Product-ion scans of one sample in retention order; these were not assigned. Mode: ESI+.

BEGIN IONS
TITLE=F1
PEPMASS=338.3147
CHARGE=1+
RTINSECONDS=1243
171.1911 34
173.1226 50
186.0055 22
228.2006 40
267.0718 26
279.2479 24
292.1364 26
303.3077 100
320.2359 22
321.3784 66
END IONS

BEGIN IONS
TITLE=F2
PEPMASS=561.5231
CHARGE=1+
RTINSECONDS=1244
246.2673 12
263.2875 12
264.2655 18
280.2716 69
281.3187 100
282.2987 60
364.2481 38
365.3642 75
501.4795 8
543.4551 30
END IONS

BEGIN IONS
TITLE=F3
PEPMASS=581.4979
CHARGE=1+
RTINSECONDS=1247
184.1333 32
302.0928 13
341.2209 21
440.3688 20
455.3015 22
521.4440 22
525.2459 36
539.2960 15
563.4128 100
568.6918 15
END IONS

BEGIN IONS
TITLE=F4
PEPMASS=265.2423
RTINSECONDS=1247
122.1413 8
124.1065 9
132.0997 7
137.0836 4
150.1849 16
152.1347 8
165.0493 10
177.1579 7
223.2690 4
247.2433 100
END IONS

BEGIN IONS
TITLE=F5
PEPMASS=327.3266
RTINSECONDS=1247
95.0848 20
98.9841 100
105.0990 13
140.9102 14
173.8111 13
174.9914 27
196.1138 14
204.0856 13
245.2253 25
295.2613 20
END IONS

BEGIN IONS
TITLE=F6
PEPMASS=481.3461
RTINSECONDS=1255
141.0773 33
168.0560 9
193.0547 7
299.3434 9
341.3673 8
393.3666 7
395.4589 11
421.2146 100
421.8366 7
464.5134 14
END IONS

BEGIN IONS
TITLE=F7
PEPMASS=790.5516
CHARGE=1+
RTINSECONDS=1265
183.9594 13
341.2724 11
464.4180 13
524.3866 22
605.6332 84
649.4718 30
703.5017 14
731.3945 13
747.5433 14
772.4836 100
END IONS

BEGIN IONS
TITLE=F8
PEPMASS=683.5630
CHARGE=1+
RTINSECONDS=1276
294.2658 21
342.0920 13
417.0650 18
498.3831 14
585.4221 20
595.3052 15
596.2943 34
625.4567 100
639.4193 15
665.5832 26
END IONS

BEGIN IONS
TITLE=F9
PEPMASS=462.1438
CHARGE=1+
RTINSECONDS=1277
120.9663 6
121.0278 5
176.9918 18
184.0729 5
195.0026 7
339.2865 12
401.2393 9
418.2407 23
419.2511 100
444.3925 7
END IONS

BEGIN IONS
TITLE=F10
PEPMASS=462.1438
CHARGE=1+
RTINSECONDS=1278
257.0415 16
399.2495 6
401.2735 89
402.2277 7
417.3869 17
418.3104 100
419.2812 81
443.3326 5
444.3763 51
445.2651 23
END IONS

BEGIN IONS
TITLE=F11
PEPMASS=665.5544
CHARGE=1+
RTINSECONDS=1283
121.8309 3
184.0728 100
185.0764 12
194.1139 13
213.0641 4
231.1355 3
233.0546 3
275.1770 3
349.1855 4
480.3374 5
END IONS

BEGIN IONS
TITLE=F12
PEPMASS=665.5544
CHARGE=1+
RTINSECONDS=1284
184.0896 38
401.3742 25
524.6731 27
536.3995 26
609.7131 51
620.2830 27
629.7361 27
647.3298 100
648.7306 29
656.6213 42
END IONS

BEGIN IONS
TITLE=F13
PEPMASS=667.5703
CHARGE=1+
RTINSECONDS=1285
184.2300 26
401.2200 22
437.3594 29
526.4616 31
527.3339 22
591.6282 72
607.5239 42
609.6588 100
624.3862 37
649.4630 55
END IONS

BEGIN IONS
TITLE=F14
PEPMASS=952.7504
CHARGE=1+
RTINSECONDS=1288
341.3858 16
732.4703 14
767.6775 28
811.6289 26
834.5626 19
865.3665 14
893.6464 100
916.6046 17
934.6371 63
935.5526 24
END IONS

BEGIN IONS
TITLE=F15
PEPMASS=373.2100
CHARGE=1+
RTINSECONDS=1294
111.0440 3
187.0963 6
233.0835 8
283.2604 2
284.2660 3
285.0051 2
287.0058 7
290.1689 2
357.0678 3
373.2109 100
END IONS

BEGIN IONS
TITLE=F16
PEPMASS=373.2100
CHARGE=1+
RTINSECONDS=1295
187.0487 42
227.1341 24
261.1289 13
328.1168 14
331.3136 12
353.2273 27
355.1631 26
357.0874 100
END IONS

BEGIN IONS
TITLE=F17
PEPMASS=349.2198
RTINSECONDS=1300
170.1213 13
208.0547 28
209.0387 4
266.1730 56
267.1559 5
331.3524 9
332.2130 100
333.1068 5
END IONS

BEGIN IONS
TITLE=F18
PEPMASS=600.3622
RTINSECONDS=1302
237.1473 13
360.2407 9
364.3662 100
459.3956 43
460.2620 11
473.5217 9
480.3905 8
545.3245 19
557.3412 10
582.5956 49
END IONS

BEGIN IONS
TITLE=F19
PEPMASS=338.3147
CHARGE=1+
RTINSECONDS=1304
168.1142 15
198.1643 11
200.0722 11
265.1221 16
267.2285 20
275.2421 24
293.1034 29
303.3151 55
306.1037 13
320.2755 100
END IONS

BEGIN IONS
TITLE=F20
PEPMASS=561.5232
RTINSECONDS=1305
246.1809 12
264.2413 19
280.2860 37
281.1987 100
282.3265 38
487.4522 8
503.3576 13
529.4263 9
543.3806 32
544.5214 21
END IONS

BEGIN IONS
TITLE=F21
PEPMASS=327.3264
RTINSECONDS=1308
132.9742 15
137.1147 10
155.1557 15
200.8925 10
251.0265 25
267.3279 22
271.0522 22
282.2944 60
309.2082 27
310.3093 100
END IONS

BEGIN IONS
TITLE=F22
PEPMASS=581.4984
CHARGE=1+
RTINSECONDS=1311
184.1068 19
302.2472 44
393.3065 10
440.3518 100
441.3129 33
501.2419 13
523.4868 25
525.2505 12
538.4235 9
563.5465 54
END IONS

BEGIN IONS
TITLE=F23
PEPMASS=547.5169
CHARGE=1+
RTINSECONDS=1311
110.0601 9
146.9813 100
147.9845 14
207.9967 28
340.2929 7
341.3040 44
342.3076 50
443.2528 13
461.2625 58
488.2814 70
END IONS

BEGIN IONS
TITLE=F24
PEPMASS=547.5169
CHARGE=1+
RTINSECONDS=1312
280.2766 5
340.3731 6
443.3572 5
487.3813 26
488.3282 100
489.3285 10
502.4821 9
529.4691 27
530.3657 20
538.7241 4
END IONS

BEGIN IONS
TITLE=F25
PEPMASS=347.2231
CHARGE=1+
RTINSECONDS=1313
170.0959 9
171.0989 8
206.0727 35
207.0760 38
208.2054 7
209.2089 12
264.1509 34
265.1541 83
330.1974 7
331.2010 100
END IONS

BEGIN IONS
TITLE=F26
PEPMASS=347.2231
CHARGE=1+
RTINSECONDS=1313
170.1261 4
171.0595 6
206.0823 21
207.0225 17
264.1397 20
265.2008 43
330.2659 13
331.1856 100
347.2252 31
END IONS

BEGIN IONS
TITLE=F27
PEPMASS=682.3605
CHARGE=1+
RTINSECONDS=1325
393.0851 4
525.1795 19
581.2415 100
582.2471 3
637.3038 49
END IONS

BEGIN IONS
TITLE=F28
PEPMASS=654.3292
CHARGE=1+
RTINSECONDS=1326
342.3874 15
369.3962 14
525.5298 13
548.3176 12
567.2231 19
598.3603 100
599.2359 13
611.0947 15
636.7725 29
637.4324 97
END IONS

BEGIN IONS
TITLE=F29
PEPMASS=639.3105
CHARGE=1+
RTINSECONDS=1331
337.0232 6
338.0265 6
393.0857 7
394.0889 13
395.0911 11
526.1826 20
527.1855 41
582.2452 22
583.2482 100
639.3107 10
END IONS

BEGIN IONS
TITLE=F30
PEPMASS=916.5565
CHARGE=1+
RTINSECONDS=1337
147.1167 4
184.0730 7
337.0223 19
393.0855 28
469.1156 11
525.1785 58
581.2406 100
637.3052 6
END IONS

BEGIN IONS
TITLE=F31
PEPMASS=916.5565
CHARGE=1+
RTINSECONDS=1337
279.0353 4
637.3773 100
655.5054 10
697.4274 19
826.4738 15
830.1528 10
898.8094 82
END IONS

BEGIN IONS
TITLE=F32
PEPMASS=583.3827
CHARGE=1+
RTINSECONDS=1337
337.0229 21
338.0263 25
339.0275 23
393.0850 14
394.0885 32
395.0909 34
470.1201 12
471.1224 23
526.1826 30
527.1852 100
END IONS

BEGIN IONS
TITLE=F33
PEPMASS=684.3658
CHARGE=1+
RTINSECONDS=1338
393.0862 3
525.1656 11
526.1890 11
527.1838 20
581.2330 3
582.2451 36
583.2481 100
637.2941 4
638.2891 6
639.3095 41
END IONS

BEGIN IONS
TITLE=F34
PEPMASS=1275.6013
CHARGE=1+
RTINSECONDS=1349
470.2289 4
525.3138 6
526.2941 7
527.3110 7
581.3046 26
582.3328 35
583.2104 8
637.4885 44
638.3185 100
639.4009 63
END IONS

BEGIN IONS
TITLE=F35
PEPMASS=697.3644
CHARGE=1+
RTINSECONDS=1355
311.2734 50
459.0267 55
555.4374 57
581.7071 50
598.5898 42
599.4573 68
609.4007 61
617.4714 34
618.7105 36
679.9447 100
END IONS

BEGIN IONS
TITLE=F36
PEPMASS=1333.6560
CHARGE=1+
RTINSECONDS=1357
753.0901 26
886.6332 25
1067.3644 93
1131.4927 29
1159.1879 37
1280.1006 40
1287.9918 100
1315.7114 22
END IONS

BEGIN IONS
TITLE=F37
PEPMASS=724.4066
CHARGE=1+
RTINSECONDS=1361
173.8269 6
184.0726 100
185.0767 7
194.1144 14
341.3047 11
355.4149 6
581.2194 15
583.3983 7
626.5171 10
659.2638 7
END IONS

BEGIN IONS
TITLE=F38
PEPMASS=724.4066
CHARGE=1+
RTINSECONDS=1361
184.1396 37
432.6832 29
441.2714 29
546.3511 32
601.2563 100
626.4897 69
666.6537 33
681.4148 86
706.3969 75
707.5386 54
END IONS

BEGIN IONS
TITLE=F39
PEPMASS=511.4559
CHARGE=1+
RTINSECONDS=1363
199.2469 29
230.1623 35
287.2602 14
391.3535 10
439.3990 18
451.4827 60
453.4898 11
455.2790 25
463.2616 19
493.4569 100
END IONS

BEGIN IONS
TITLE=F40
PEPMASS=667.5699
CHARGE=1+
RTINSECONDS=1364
256.1740 16
279.1505 21
294.2413 42
295.2298 21
296.2325 100
354.3414 27
591.5125 48
609.5129 50
625.3419 20
650.4366 32
END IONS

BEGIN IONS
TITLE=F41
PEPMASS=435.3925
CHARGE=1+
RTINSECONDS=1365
154.0900 43
171.0845 100
400.3781 3
417.4401 5
418.4268 75
END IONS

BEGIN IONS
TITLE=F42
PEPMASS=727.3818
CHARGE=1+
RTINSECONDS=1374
184.0727 58
341.2994 6
369.1808 45
435.9217 5
525.1574 7
543.3625 9
557.2048 24
581.2279 6
613.2674 90
669.3285 100
END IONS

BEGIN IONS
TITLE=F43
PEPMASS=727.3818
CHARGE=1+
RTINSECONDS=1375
586.4935 6
628.6450 45
629.4583 10
667.3929 43
668.6438 20
669.4653 100
670.6345 8
683.5380 9
708.4843 18
709.5874 24
END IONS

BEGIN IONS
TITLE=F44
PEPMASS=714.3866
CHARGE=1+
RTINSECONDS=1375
181.0255 4
184.0729 3
283.1088 4
313.1193 11
369.1816 53
557.2054 31
613.2677 100
669.3301 99
END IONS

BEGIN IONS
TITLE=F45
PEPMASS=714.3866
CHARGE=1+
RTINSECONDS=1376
184.1147 7
524.3027 6
529.5741 3
669.5349 100
670.5696 5
671.4552 4
696.5048 6
END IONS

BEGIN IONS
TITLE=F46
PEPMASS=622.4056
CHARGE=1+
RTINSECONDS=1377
150.0084 8
183.9995 100
263.0771 9
325.2947 17
340.0240 39
460.9285 7
566.3229 18
579.2497 6
594.2851 17
605.4702 12
END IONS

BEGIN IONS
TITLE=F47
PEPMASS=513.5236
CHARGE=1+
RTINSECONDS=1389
256.2371 53
257.2620 100
258.2338 58
END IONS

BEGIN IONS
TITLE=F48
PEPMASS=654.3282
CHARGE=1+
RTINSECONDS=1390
294.2428 44
341.2606 88
432.3107 80
479.5039 53
556.2735 50
574.5285 78
611.3959 69
636.4077 100
637.4937 99
639.1497 73
END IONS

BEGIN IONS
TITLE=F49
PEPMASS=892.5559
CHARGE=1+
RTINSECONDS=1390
184.0729 42
256.2630 32
257.2662 13
393.0846 8
525.1795 30
581.2405 100
635.2899 4
636.2955 11
637.3003 37
709.4648 10
END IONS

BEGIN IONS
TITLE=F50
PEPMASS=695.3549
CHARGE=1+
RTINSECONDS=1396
173.0023 3
184.0729 100
185.0765 10
311.2975 4
341.3050 6
342.3098 4
354.1071 4
597.3731 6
610.3054 14
665.6465 3
END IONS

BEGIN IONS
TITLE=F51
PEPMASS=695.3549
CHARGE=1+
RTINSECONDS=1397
430.2076 48
439.1648 28
479.5265 29
554.4743 32
597.0508 29
597.6575 100
598.7797 39
651.6888 39
652.4105 26
677.5143 54
END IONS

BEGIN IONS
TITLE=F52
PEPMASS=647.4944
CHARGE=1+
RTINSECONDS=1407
220.1650 36
351.2311 100
531.3416 45
546.8402 36
550.5093 44
563.2181 38
578.4460 36
605.5847 36
629.3820 73
630.2992 47
END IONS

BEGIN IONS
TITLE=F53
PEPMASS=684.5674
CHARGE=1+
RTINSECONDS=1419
341.0347 15
355.2088 15
429.0848 100
543.5269 31
569.4638 18
626.5204 12
638.4974 12
639.3591 35
641.4450 29
666.4479 22
END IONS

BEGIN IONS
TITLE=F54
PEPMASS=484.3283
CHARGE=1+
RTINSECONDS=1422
95.0860 3
184.0717 4
312.3131 5
341.3033 28
342.3061 20
343.3100 100
END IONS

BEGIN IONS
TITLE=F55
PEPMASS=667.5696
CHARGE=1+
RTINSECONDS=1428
433.2792 28
463.5437 34
526.2294 31
538.5021 26
594.2239 28
607.3359 100
624.2307 38
640.4541 60
649.4587 78
650.4150 67
END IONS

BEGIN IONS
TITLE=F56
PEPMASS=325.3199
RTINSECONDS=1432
183.0429 24
239.2710 28
243.1483 52
253.2087 20
257.1321 100
265.1401 28
267.0403 20
279.2082 23
280.2306 25
307.3065 88
END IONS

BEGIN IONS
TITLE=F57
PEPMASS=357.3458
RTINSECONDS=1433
161.1191 14
177.1596 16
245.2085 18
268.1867 34
269.0368 100
286.9882 20
297.3607 18
299.3114 19
339.3127 50
340.9471 15
END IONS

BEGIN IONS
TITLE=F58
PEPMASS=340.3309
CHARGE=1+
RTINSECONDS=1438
80.8952 22
97.0686 46
111.0827 51
123.1420 29
137.1371 21
167.1867 12
265.3014 33
267.2990 100
285.2705 73
322.2483 21
END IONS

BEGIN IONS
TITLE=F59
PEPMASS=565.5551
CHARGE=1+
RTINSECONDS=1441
282.2322 52
283.2771 100
284.2551 49
425.3234 6
END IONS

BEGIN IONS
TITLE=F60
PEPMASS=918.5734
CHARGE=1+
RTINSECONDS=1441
184.0726 20
341.3011 5
393.0840 8
525.1791 28
581.2406 100
637.3026 29
735.4807 3
END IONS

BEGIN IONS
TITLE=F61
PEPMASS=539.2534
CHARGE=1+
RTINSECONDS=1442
131.0191 3
158.9987 43
174.9178 12
231.0013 35
253.0966 14
483.1879 100
END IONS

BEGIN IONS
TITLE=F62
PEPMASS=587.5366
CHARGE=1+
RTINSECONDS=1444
342.3257 43
395.4318 25
396.3548 42
447.4065 43
489.3777 80
507.4119 17
527.3214 20
545.3738 67
569.5175 100
570.4431 49
END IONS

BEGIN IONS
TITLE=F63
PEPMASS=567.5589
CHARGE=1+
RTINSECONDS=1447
261.1083 13
283.0448 21
360.2154 14
369.2185 15
423.1808 15
426.3791 69
427.2941 15
495.5935 32
509.3603 21
549.4061 100
END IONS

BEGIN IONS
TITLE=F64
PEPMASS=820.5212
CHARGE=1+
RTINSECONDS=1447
184.0727 100
226.2683 6
271.9843 8
313.2718 13
387.9114 6
615.3929 15
637.3698 34
731.3792 7
761.3558 16
820.5330 12
END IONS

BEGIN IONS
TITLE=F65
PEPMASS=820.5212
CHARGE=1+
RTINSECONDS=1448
666.4231 22
722.5385 26
733.5779 21
761.5120 100
776.5287 21
777.5089 29
784.5453 28
789.7258 15
802.5437 88
803.6390 16
END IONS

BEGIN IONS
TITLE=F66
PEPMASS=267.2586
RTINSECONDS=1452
95.8801 4
109.0740 3
140.1218 3
141.0863 5
152.1246 3
167.1772 4
179.1903 9
193.2289 4
249.2545 100
END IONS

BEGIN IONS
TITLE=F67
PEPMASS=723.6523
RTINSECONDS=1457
457.0038 32
458.2879 21
581.4741 19
582.6478 63
625.6638 77
626.6917 22
638.7365 27
668.6396 44
705.4489 100
706.4059 32
END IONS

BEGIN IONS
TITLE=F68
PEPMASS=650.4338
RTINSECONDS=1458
184.1081 42
491.4193 21
506.4048 20
508.4696 22
524.4751 100
525.2630 19
552.6072 17
606.6752 28
632.6675 44
634.7220 29
END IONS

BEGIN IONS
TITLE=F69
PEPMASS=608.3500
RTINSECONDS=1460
184.0946 12
265.2686 6
364.3773 6
463.5270 4
467.4097 100
468.3619 5
512.9406 6
528.5448 6
552.2916 5
590.8369 4
END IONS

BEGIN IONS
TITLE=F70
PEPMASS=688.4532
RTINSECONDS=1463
184.1250 69
349.4078 53
407.3212 72
503.3179 44
547.3516 46
565.4525 55
590.4804 55
627.3145 58
629.6178 63
670.5827 100
END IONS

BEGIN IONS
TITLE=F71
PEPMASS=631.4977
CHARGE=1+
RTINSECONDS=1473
194.1147 8
206.1145 32
208.1304 9
220.1301 25
234.1462 3
250.1408 47
318.2395 15
320.2558 4
334.2344 18
631.5001 100
END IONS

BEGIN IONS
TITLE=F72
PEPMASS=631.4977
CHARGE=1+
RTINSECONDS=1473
334.3406 61
341.3367 100
347.3058 45
350.2614 30
487.5664 30
533.6165 49
587.9156 48
END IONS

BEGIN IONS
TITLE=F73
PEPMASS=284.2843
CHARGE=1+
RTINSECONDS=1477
247.2815 6
248.2455 14
249.2359 52
266.2545 26
267.2321 100
END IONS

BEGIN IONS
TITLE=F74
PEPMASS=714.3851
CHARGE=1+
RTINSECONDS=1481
184.0884 23
311.3371 27
615.4696 30
628.6398 18
640.3597 18
658.4319 21
669.4266 100
670.4958 38
695.5425 62
696.4955 70
END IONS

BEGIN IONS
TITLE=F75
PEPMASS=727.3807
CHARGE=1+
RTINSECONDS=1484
183.9626 100
586.4413 8
628.5503 21
629.5013 17
667.5305 6
668.4713 6
681.5623 5
708.5593 7
709.4655 10
710.5206 7
END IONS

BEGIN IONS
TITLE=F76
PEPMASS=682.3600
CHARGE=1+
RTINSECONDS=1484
117.0910 5
184.0727 5
393.0847 4
510.2940 3
525.1787 17
581.2407 100
637.3025 48
END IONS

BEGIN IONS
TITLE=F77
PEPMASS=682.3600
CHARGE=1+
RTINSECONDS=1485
296.2393 37
401.2670 34
466.3051 32
510.3765 74
532.5500 36
541.5060 36
624.6599 32
637.4662 87
663.6711 40
664.6929 100
END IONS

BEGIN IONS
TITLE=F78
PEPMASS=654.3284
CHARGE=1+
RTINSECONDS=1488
164.0079 8
184.0727 51
326.2419 14
343.0543 7
351.2250 11
443.2493 10
471.3498 8
513.3531 100
531.3652 15
611.3294 60
END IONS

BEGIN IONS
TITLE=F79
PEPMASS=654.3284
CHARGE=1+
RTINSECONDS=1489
162.8972 11
261.0238 10
314.2662 16
388.0854 15
513.4309 34
531.4911 11
542.4375 12
556.3986 33
611.4355 100
636.4924 34
END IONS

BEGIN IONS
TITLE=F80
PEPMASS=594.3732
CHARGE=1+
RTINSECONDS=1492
340.0999 4
341.3106 66
392.4126 6
453.3423 5
464.3617 23
482.3643 100
575.5488 4
576.4553 12
END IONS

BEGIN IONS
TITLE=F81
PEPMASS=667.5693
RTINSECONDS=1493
248.0809 23
304.2355 22
311.1337 18
387.2481 26
526.4535 24
544.3065 33
570.3049 16
582.2605 15
624.4204 19
649.4092 100
END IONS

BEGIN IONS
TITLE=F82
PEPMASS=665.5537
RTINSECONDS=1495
95.0854 4
100.8775 4
105.8464 5
111.0803 4
184.0725 100
185.0766 12
194.1137 7
235.2158 4
277.2147 19
294.2430 13
END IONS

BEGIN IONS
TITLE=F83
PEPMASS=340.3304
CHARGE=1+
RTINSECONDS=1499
95.1098 20
171.9610 43
180.1906 38
226.9611 22
242.1158 25
270.3155 50
280.2596 34
285.2133 35
312.3775 47
325.1186 100
END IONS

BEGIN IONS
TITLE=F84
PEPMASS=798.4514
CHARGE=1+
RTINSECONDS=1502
184.0729 100
206.0721 3
220.0516 4
303.1251 6
477.2754 4
615.3892 14
656.3096 5
722.3546 4
739.3829 25
END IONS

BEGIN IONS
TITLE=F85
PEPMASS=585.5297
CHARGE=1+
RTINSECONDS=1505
233.1281 6
304.2996 40
354.7239 13
372.2610 6
418.7038 7
493.3542 8
525.6459 6
540.2247 20
574.0412 100
576.8776 7
END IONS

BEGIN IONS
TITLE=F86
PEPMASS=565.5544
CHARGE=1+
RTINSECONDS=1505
266.2174 5
282.2945 56
283.2621 100
284.2516 54
END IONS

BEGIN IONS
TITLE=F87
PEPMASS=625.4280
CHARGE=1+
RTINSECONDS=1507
159.2038 17
267.1669 36
287.2013 28
339.3043 100
344.2886 22
406.1811 80
407.2740 53
501.4626 16
545.5024 19
607.6008 49
END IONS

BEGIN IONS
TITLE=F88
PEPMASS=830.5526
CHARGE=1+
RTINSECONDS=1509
183.9814 24
672.4978 10
673.4570 3
794.5839 35
812.5698 100
813.5688 6
END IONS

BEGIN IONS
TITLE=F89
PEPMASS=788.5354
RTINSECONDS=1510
184.0614 11
227.1836 7
547.7321 8
603.5201 10
729.4899 24
745.4932 11
752.6141 7
769.8988 8
770.5870 44
771.6447 100
END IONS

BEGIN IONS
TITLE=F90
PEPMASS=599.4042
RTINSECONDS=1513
219.1736 85
220.1770 100
221.1803 37
END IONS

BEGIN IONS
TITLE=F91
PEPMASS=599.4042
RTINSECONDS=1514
156.9872 27
279.2162 24
311.2968 39
313.3086 62
343.2346 32
407.4887 30
497.2334 34
543.5173 22
556.1955 45
581.4990 100
END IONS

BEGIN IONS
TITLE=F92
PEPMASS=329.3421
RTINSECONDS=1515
98.9839 100
123.0413 5
174.9922 8
179.1296 4
184.2060 9
185.2079 14
187.1118 8
250.8216 4
255.1174 5
268.2614 9
END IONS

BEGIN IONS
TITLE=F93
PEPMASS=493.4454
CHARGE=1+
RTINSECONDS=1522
135.1552 25
167.1923 17
208.1927 23
280.9581 20
368.1424 46
415.4824 32
421.5008 100
439.4117 13
475.2331 88
476.3706 16
END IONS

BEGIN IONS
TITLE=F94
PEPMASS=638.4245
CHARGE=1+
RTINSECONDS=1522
194.0206 9
341.3040 7
373.1232 4
394.0851 7
395.0873 8
526.1830 12
527.1848 27
559.4175 4
582.2442 17
583.2474 100
END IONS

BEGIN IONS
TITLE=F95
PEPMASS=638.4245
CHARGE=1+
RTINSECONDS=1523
341.2414 16
372.1555 4
373.1672 11
483.2749 4
527.3879 4
541.6365 5
581.7637 8
582.3979 22
583.2708 100
621.4907 5
END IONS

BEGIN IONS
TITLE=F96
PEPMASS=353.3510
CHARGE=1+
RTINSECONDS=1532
95.1036 12
112.0691 11
181.2174 13
199.1909 10
265.1882 13
281.3373 73
283.3257 40
321.2280 11
335.3206 100
336.3568 16
END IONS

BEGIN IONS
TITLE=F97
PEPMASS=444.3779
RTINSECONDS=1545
325.3253 11
339.4225 8
362.2694 9
363.4005 12
381.3488 63
399.3474 100
413.2160 10
426.3145 82
427.3788 72
429.0754 45
END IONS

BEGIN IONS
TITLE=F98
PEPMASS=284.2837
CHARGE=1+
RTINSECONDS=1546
150.0841 4
164.0920 3
178.1816 3
227.2183 4
247.2311 5
248.2209 54
249.2401 29
265.2532 5
266.2462 100
267.2469 65
END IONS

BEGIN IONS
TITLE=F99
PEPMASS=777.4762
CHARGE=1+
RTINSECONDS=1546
135.0798 9
184.0725 13
191.1425 100
318.1436 4
323.2009 5
338.1270 3
479.9686 3
481.4489 4
657.5046 3
777.4738 11
END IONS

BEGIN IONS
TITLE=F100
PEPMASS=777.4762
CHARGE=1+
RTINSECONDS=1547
285.1810 4
386.2879 6
636.4828 12
640.4556 9
653.5355 6
696.4413 37
737.3198 6
746.4081 5
759.6115 34
777.4684 100
END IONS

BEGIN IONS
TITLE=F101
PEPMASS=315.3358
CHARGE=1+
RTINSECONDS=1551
117.1155 14
174.9757 9
187.0189 7
243.2939 14
255.3195 11
283.3323 6
287.2792 13
297.3109 100
298.1054 29
311.1989 10
END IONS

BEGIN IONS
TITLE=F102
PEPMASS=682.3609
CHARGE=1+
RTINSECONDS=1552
165.0306 30
241.0613 11
297.1243 20
353.1866 100
393.0851 16
525.1670 25
525.2308 17
581.2228 41
581.2968 42
637.3430 37
END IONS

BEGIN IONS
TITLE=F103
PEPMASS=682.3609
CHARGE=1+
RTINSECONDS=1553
268.0847 35
342.2652 58
359.2169 35
364.2873 43
435.2239 32
557.4830 41
559.4669 39
584.4821 34
637.4578 100
665.7109 40
END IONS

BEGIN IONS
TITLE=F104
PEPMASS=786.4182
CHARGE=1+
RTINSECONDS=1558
221.0129 13
239.0541 11
548.3838 86
645.4638 6
663.4579 3
743.4840 13
768.5050 100
769.4866 10
END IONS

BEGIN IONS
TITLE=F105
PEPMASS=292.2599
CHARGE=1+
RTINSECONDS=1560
222.2016 29
229.2383 12
235.2684 12
236.1942 34
239.1885 15
248.3061 11
250.1174 13
251.1140 10
257.3115 29
275.2363 100
END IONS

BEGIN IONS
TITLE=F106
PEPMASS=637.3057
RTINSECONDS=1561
165.0310 6
241.0622 4
297.1247 7
353.1873 76
525.1597 4
525.2230 17
581.2836 100
582.2884 5
END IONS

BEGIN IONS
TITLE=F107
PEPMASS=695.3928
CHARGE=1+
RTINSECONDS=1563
184.0732 6
353.1868 21
525.2143 5
581.2774 42
596.4357 3
637.3400 100
END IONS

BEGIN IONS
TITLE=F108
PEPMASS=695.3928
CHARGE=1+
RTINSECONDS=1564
232.1328 34
352.2651 47
456.4035 44
506.2999 35
596.5747 82
597.6094 44
637.4674 100
676.6583 57
677.5734 40
678.5239 37
END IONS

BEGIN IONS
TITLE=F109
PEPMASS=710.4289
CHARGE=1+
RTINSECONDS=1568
313.3406 5
520.6654 4
569.5692 5
612.6087 8
633.8147 4
637.4146 100
652.4954 11
653.6278 4
659.9728 6
681.7292 4
END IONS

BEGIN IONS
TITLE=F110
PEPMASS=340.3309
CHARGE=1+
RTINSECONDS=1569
88.0257 16
155.1579 16
202.1703 17
281.0687 29
294.2744 13
296.0406 30
299.2873 14
307.2417 12
308.1928 40
322.3396 100
END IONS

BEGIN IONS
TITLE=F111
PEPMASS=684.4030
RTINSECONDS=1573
429.1433 13
466.0435 4
543.4286 51
628.4878 4
638.5906 17
639.4860 100
640.3800 7
641.7687 3
666.6971 5
END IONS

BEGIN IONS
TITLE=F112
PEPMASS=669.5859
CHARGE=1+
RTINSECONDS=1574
197.1023 37
346.1729 33
477.1114 32
557.4416 49
571.4118 64
611.5332 35
613.3234 100
626.4427 43
651.4186 77
652.7234 67
END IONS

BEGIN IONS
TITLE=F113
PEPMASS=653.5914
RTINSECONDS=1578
158.9994 30
227.0736 34
313.1774 26
341.3549 34
369.0177 33
397.3303 82
510.3915 22
571.2518 20
597.3035 64
635.4460 100
END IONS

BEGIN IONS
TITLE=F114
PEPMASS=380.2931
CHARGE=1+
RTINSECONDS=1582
212.0972 5
268.1427 100
320.3472 3
324.2498 56
END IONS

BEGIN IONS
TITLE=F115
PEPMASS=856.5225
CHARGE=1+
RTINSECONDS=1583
184.0727 100
185.0765 4
310.3097 6
341.3037 23
697.5038 3
715.5125 3
769.4725 12
END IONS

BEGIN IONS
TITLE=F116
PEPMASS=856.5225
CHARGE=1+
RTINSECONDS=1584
341.3529 9
679.6443 11
697.6049 6
715.6223 19
769.5181 23
795.5588 4
797.5225 11
813.6598 8
820.5532 18
838.5792 100
END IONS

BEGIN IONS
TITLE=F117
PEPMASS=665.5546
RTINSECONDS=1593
385.3603 8
505.5364 10
525.2114 8
542.4560 9
579.0391 9
609.2888 100
610.4229 14
622.4958 8
639.2047 9
648.5156 12
END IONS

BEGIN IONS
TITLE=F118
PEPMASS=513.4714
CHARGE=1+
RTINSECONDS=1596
230.1444 100
377.2975 49
383.3068 22
452.2360 34
453.3235 15
457.3481 24
461.2929 17
468.3824 33
495.3275 79
496.4435 39
END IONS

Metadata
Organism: Mus musculus
Instrument: LTQ Orbitrap Velos
Study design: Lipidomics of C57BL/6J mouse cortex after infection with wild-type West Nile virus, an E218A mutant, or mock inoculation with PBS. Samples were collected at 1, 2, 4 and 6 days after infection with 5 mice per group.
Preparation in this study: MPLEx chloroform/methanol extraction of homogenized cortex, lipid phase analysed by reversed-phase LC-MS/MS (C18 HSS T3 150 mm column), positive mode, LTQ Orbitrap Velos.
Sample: extract: MPLEx chloroform/methanol, lipid phase; material: brain cortex; treatment: mock (PBS); time: 6 days; method: LC-MS/MS lipidomics, positive mode, C18 150 mm; strain: C57BL/6J
Dataset: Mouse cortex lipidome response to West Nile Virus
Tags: omics, lipidomics, WNV
